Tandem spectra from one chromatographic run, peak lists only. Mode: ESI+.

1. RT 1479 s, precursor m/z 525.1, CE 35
{"msms": [[347.1,47.8],[348.1,44.8],[349.1,100.0]]}

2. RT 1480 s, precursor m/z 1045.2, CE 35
{"msms": [[485.4,37.7],[861.0,18.4],[1006.3,100.0],[1027.2,82.3]]}

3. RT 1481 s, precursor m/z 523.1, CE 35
{"msms": [[347.1,100.0]]}

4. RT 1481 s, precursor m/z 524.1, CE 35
{"msms": [[347.1,79.0],[348.1,100.0]]}

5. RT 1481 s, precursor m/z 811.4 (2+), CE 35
{"msms": [[439.3,2.8],[440.2,2.2],[657.8,2.6],[666.2,12.2],[667.0,4.3],[671.6,2.4],[680.3,46.5],[681.0,16.4],[722.8,17.2],[728.2,8.5],[736.7,100.0],[737.5,32.2],[780.3,2.7],[788.5,16.3],[789.4,2.8],[793.6,14.9],[995.5,3.4],[1065.5,4.2],[1066.6,7.9],[1067.6,2.5],[1137.4,2.7],[1164.6,8.2],[1165.5,21.8],[1166.5,5.3],[1221.6,5.0],[1222.6,7.9]]}

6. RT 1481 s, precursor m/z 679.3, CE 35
{"msms": [[337.2,2.4],[371.3,3.0],[372.9,2.1],[401.1,3.0],[464.3,19.2],[490.2,19.5],[508.0,9.2],[514.1,3.5],[522.1,100.0],[587.3,4.6],[603.2,4.3],[611.2,9.9],[619.3,3.9],[629.2,18.0],[643.2,40.0],[647.2,99.1],[660.6,3.1],[661.3,23.0]]}

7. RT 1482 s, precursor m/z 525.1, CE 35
{"msms": [[347.1,52.8],[348.2,53.7],[349.1,100.0]]}

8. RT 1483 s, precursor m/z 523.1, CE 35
{"msms": [[347.1,100.0]]}

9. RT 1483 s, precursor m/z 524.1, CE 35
{"msms": [[347.1,100.0],[348.1,67.3]]}

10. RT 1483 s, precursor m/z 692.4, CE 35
{"msms": [[310.2,2.4],[455.3,3.1],[674.3,100.0]]}

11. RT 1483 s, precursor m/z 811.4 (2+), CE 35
{"msms": [[308.3,2.5],[309.4,2.3],[666.2,14.4],[667.1,3.1],[679.8,11.1],[680.5,59.6],[681.6,2.1],[722.9,18.2],[727.9,4.6],[736.7,100.0],[737.5,32.4],[780.3,2.0],[788.5,21.4],[793.6,10.2],[802.0,3.3],[994.5,3.0],[995.4,3.6],[1065.4,4.3],[1066.4,6.6],[1067.5,2.4],[1164.4,8.2],[1165.5,17.2],[1166.5,6.1],[1221.7,3.0],[1222.6,6.6],[1223.6,2.3],[1359.7,2.5]]}

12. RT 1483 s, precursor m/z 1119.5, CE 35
{"msms": [[753.6,12.2],[912.3,68.0],[976.1,24.3],[1012.5,100.0],[1022.5,38.8],[1083.6,93.5]]}

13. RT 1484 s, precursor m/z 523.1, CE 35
{"msms": [[347.1,100.0]]}

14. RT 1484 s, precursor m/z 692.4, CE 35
{"msms": [[455.2,3.6],[674.3,100.0]]}

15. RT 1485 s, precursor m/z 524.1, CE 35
{"msms": [[347.1,39.4],[348.2,100.0]]}

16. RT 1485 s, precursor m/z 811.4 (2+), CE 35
{"msms": [[308.2,2.3],[666.2,13.9],[666.9,5.6],[671.7,3.1],[680.2,49.3],[681.0,11.2],[722.5,2.4],[723.2,13.2],[728.2,7.1],[736.3,11.7],[737.0,100.0],[738.0,2.6],[780.4,2.6],[788.2,13.4],[789.0,8.1],[793.6,9.9],[794.4,4.3],[994.5,2.1],[995.4,2.5],[1065.5,4.3],[1066.4,7.0],[1164.5,9.1],[1165.5,19.3],[1166.5,5.2],[1221.7,2.8],[1222.6,6.8],[1223.6,2.2]]}

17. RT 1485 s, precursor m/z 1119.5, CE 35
{"msms": [[681.3,93.0],[1038.0,21.8],[1069.6,100.0],[1087.2,66.4]]}

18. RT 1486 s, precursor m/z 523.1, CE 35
{"msms": [[347.1,100.0]]}

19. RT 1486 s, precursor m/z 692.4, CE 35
{"msms": [[310.2,2.1],[455.3,3.6],[674.3,100.0]]}

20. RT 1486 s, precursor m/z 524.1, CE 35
{"msms": [[347.2,58.5],[348.1,100.0]]}

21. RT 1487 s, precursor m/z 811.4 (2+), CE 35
{"msms": [[308.2,2.4],[665.7,4.3],[666.5,12.7],[680.2,38.4],[680.9,14.2],[722.8,9.3],[723.5,4.6],[727.8,4.1],[736.9,100.0],[737.9,5.3],[788.4,10.8],[789.0,3.3],[793.3,6.1],[794.0,5.4],[994.5,2.7],[995.5,3.6],[1065.4,4.4],[1066.6,6.0],[1067.6,2.3],[1164.5,7.7],[1165.5,15.3],[1166.6,6.0],[1221.5,2.4],[1222.5,8.7],[1223.5,2.9]]}

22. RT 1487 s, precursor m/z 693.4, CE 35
{"msms": [[456.3,3.0],[675.3,100.0]]}

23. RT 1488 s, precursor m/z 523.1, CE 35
{"msms": [[347.1,100.0]]}

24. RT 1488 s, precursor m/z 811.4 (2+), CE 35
{"msms": [[308.3,3.3],[438.9,2.2],[538.2,2.6],[555.4,2.0],[665.8,4.4],[666.5,16.0],[680.2,57.6],[680.9,21.1],[722.7,14.8],[723.3,5.7],[727.8,4.0],[728.5,6.0],[736.7,100.0],[737.5,41.8],[788.0,4.7],[788.7,26.0],[793.6,14.7],[802.1,3.4],[994.3,2.8],[995.5,4.9],[1065.5,6.5],[1066.4,8.3],[1067.3,2.7],[1164.6,14.7],[1165.6,17.1],[1166.5,8.2],[1221.7,4.6],[1222.6,10.2],[1223.5,3.1]]}

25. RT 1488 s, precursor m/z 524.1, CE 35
{"msms": [[347.1,40.6],[348.2,100.0]]}

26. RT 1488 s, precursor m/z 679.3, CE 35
{"msms": [[315.1,3.0],[401.2,6.1],[464.2,16.9],[490.1,14.8],[508.0,7.1],[522.2,32.1],[587.2,2.6],[603.2,3.4],[611.2,6.6],[619.2,2.6],[629.1,14.1],[643.1,7.7],[647.2,100.0],[661.1,3.8]]}

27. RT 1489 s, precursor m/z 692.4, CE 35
{"msms": [[310.3,2.7],[455.2,3.0],[674.2,100.0]]}

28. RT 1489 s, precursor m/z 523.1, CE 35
{"msms": [[347.1,100.0]]}

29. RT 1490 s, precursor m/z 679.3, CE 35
{"msms": [[315.2,3.5],[401.2,5.2],[464.2,20.4],[490.1,16.3],[508.1,7.7],[522.1,33.5],[603.2,6.1],[611.3,6.7],[619.2,2.2],[629.2,13.4],[643.2,8.3],[647.2,100.0],[661.3,2.9]]}

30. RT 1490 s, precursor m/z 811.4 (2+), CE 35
{"msms": [[308.2,2.4],[666.2,14.3],[667.0,5.3],[679.8,11.2],[680.5,40.3],[681.5,3.4],[722.8,11.3],[723.5,4.9],[728.2,7.1],[736.9,100.0],[737.9,4.0],[788.4,18.2],[789.4,2.1],[793.7,8.9],[801.9,2.1],[995.4,4.0],[1065.5,4.5],[1066.5,6.1],[1067.5,2.3],[1164.5,7.8],[1165.5,17.2],[1166.5,5.4],[1221.7,2.4],[1222.5,5.9]]}

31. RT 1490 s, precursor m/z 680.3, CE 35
{"msms": [[401.2,3.3],[402.3,2.7],[464.2,5.4],[465.1,14.0],[490.2,4.2],[491.2,14.2],[508.1,2.3],[509.0,6.0],[522.3,9.5],[523.2,23.4],[604.2,4.0],[612.1,6.0],[630.2,13.7],[644.2,7.4],[647.5,14.1],[648.2,100.0],[662.1,4.2]]}

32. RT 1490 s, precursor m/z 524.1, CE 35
{"msms": [[347.1,56.7],[348.1,100.0]]}

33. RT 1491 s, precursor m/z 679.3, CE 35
{"msms": [[315.3,2.7],[401.2,4.8],[464.2,17.4],[490.1,17.0],[508.0,9.5],[522.1,33.0],[587.3,2.2],[603.2,4.4],[611.2,6.5],[619.2,2.1],[629.1,13.1],[643.1,7.4],[647.2,100.0],[661.1,3.1]]}

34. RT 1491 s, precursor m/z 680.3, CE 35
{"msms": [[401.1,2.6],[402.1,2.3],[464.2,5.4],[465.2,12.2],[490.2,4.8],[491.1,10.1],[508.3,2.9],[509.0,3.8],[522.2,8.8],[523.2,22.0],[604.2,3.9],[612.1,6.1],[620.2,2.2],[630.2,10.0],[644.3,5.7],[648.1,100.0],[662.1,2.5]]}

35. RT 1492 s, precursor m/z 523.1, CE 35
{"msms": [[347.1,100.0]]}

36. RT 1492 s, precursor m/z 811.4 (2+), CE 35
{"msms": [[308.2,3.7],[538.3,2.7],[666.2,17.1],[667.0,5.1],[679.9,15.8],[680.5,58.7],[681.4,2.1],[722.8,13.1],[723.5,7.1],[728.2,5.7],[736.4,22.8],[737.1,100.0],[788.5,21.4],[789.4,3.2],[793.6,13.4],[794.4,2.8],[802.0,2.7],[994.4,2.4],[995.5,6.7],[1065.5,6.9],[1066.4,8.8],[1067.4,3.7],[1164.6,8.9],[1165.5,16.9],[1166.5,4.9],[1221.7,5.9],[1222.5,7.6],[1223.6,2.1],[1359.6,2.3]]}

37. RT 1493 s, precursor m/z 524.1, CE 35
{"msms": [[347.1,38.8],[348.1,100.0]]}

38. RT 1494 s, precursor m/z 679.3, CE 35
{"msms": [[315.2,2.9],[337.0,2.0],[401.2,5.2],[464.3,16.6],[490.1,17.2],[508.0,8.2],[522.1,31.9],[603.2,4.7],[611.3,6.8],[619.1,2.6],[629.2,13.0],[643.1,7.2],[647.1,100.0],[661.1,3.0]]}

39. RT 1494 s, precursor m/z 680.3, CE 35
{"msms": [[402.3,3.5],[464.3,5.5],[465.3,12.7],[490.1,3.0],[491.2,12.4],[508.0,2.2],[509.1,6.3],[522.2,7.7],[523.2,22.7],[604.2,3.7],[612.3,4.4],[620.3,2.0],[630.1,13.2],[644.1,6.2],[648.1,100.0],[662.1,3.1]]}

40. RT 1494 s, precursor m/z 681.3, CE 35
{"msms": [[402.1,2.7],[464.2,2.6],[465.2,6.0],[466.2,9.2],[491.2,4.7],[492.2,8.5],[510.1,4.7],[522.2,5.5],[523.3,9.2],[524.1,19.0],[589.1,2.1],[605.2,4.9],[613.3,5.0],[631.2,14.1],[645.2,7.0],[647.2,2.3],[649.1,100.0],[663.1,2.6]]}

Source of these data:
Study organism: Spinacia oleracea
Instrument: LTQ-FT (Thermo Fisher Scientific)
This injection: cultivar: Nihon; tissue: leaf; organism: Spinacia oleracea
Study: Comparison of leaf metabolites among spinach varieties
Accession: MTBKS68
